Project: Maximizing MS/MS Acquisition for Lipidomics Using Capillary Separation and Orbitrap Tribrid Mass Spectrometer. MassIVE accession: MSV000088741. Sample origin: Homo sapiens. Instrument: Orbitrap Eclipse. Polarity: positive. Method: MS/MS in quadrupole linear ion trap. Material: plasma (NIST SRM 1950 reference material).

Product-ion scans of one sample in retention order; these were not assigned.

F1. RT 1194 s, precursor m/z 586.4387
<mass_to_charge>88.124 89.024 444.332 499.394 500.430 531.388</mass_to_charge>
<i>100 18 6 2 9 2</i>

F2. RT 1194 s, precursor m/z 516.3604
<mass_to_charge>102.027 221.128 225.060 239.152 388.194 443.273 444.274 445.001 499.459 500.353</mass_to_charge>
<i>7 3 2 2 5 18 100 3 4 93</i>

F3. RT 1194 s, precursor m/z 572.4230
<mass_to_charge>74.001 88.050 109.011 184.106 355.130 369.214 370.447 371.393 372.415 383.283 387.246 411.271 443.281 499.417</mass_to_charge>
<i>61 2 2 3 5 4 6 4 4 11 5 8 100 91</i>

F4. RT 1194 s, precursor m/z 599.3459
<mass_to_charge>84.014 89.085 100.132 101.022 123.065 184.149 206.093 216.097 226.012 245.267 245.990 264.025 265.971 285.732 286.127 298.272 304.030 304.338 314.318 314.975 331.197 385.160 413.281 431.276 444.192 444.502 469.311 487.333 487.835 499.352 500.437 525.308 543.386 543.951 566.388 581.454</mass_to_charge>
<i>3 3 48 8 5 9 3 8 60 3 100 6 62 3 22 3 26 15 28 3 2 4 3 21 6 3 3 98 7 5 11 3 98 5 3 7</i>

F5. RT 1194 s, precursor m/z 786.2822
<mass_to_charge>81.019 86.094 95.106 97.065 106.998 109.138 122.980 125.021 126.051 135.151 139.912 154.093 169.170 183.987 185.050 247.190 264.320 265.249 290.345 308.294 419.248 726.270 768.269</mass_to_charge>
<i>7 4 12 3 2 10 3 4 7 5 2 2 2 100 5 5 6 11 7 34 2 2 3</i>

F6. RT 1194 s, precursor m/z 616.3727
<mass_to_charge>84.078 85.105 102.142 118.137 123.026 142.045 159.011 165.981 202.071 216.025 217.059 226.066 246.081 266.001 285.123 285.949 304.028 314.340 324.200 325.816 327.219 391.736 392.181 432.766 443.203 467.452 477.799 485.426 487.309 499.468 533.680 544.955 545.520 590.134 598.331 599.335</mass_to_charge>
<i>7 5 5 45 17 10 6 5 21 14 5 37 77 66 9 29 100 21 5 12 9 9 7 7 7 6 5 10 6 7 5 17 7 5 7 11</i>

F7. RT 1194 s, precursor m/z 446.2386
<mass_to_charge>56.915 70.973 73.005 74.065 81.058 91.052 92.056 99.122 102.138 119.091 123.127 135.104 139.121 149.038 150.017 167.042 168.043 184.177 185.165 186.087 202.044 203.158 204.090 205.190 225.003 234.126 284.709 285.224 335.102 342.034 358.914 359.327 360.049 390.189 428.256 429.163</mass_to_charge>
<i>6 6 16 7 6 24 5 100 12 6 11 5 5 12 7 14 6 6 10 5 7 21 16 12 10 6 5 5 8 10 18 9 84 15 5 6</i>

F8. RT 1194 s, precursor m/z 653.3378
<mass_to_charge>72.912 82.965 86.006 93.103 129.998 133.066 133.994 184.048 210.101 253.037 294.225 327.143 353.912 355.149 369.276 384.279 396.942 399.428 405.252 469.093 485.313 510.972 511.583 512.375 522.197 552.583 552.968 553.447 561.661 581.366 593.447 597.165 600.712 609.588 635.140 635.462</mass_to_charge>
<i>20 26 100 16 17 17 13 19 15 15 13 13 13 15 20 12 18 18 21 24 27 15 18 16 19 13 49 12 12 12 31 25 31 18 18 30</i>

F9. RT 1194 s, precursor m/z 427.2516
<mass_to_charge>56.939 58.032 68.976 71.085 72.072 81.081 95.088 97.068 111.069 121.109 122.023 139.136 140.063 149.087 157.063 167.101 185.117 186.140 203.178 204.149 228.922</mass_to_charge>
<i>12 3 2 18 4 5 2 5 3 13 5 32 20 2 2 3 27 16 100 67 3</i>

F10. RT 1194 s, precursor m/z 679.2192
<mass_to_charge>133.103 184.006 184.860 202.152 351.062 357.711 358.793 368.393 368.977 370.291 384.773 385.765 386.737 400.946 401.707 402.065 413.500 429.100 436.257 442.668 443.928 469.859 470.690 471.142 484.744 485.776 511.899 512.920 521.283 526.840 528.000 553.023 554.971 560.327 661.801 662.426</mass_to_charge>
<i>8 20 7 100 7 7 17 38 9 10 10 15 57 7 31 7 8 7 6 8 17 8 21 37 6 29 10 65 9 9 23 7 70 7 26 13</i>

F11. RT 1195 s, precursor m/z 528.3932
<mass_to_charge>58.900 71.012 83.045 85.031 86.116 88.115 89.070 104.093 109.082 133.062 184.081 258.036 312.195 328.116 329.248 342.393 345.281 384.195 426.280 457.279 472.254 475.418 510.340</mass_to_charge>
<i>2 2 2 6 4 3 3 76 2 3 100 2 3 2 3 2 2 3 2 2 2 3 21</i>

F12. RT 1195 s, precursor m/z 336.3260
<mass_to_charge>54.974 56.988 66.999 69.037 80.908 84.115 85.107 89.052 93.036 95.131 97.043 107.026 109.132 111.058 112.021 114.104 121.120 122.904 126.160 133.120 135.046 137.026 139.105 148.964 150.058 150.951 163.197 164.912 175.164 202.065 203.128 259.201 300.930 301.326 318.378 319.177</mass_to_charge>
<i>22 30 40 65 45 19 38 33 21 100 47 20 74 26 13 17 30 25 19 36 43 17 19 44 29 16 25 20 17 13 19 20 14 60 22 53</i>
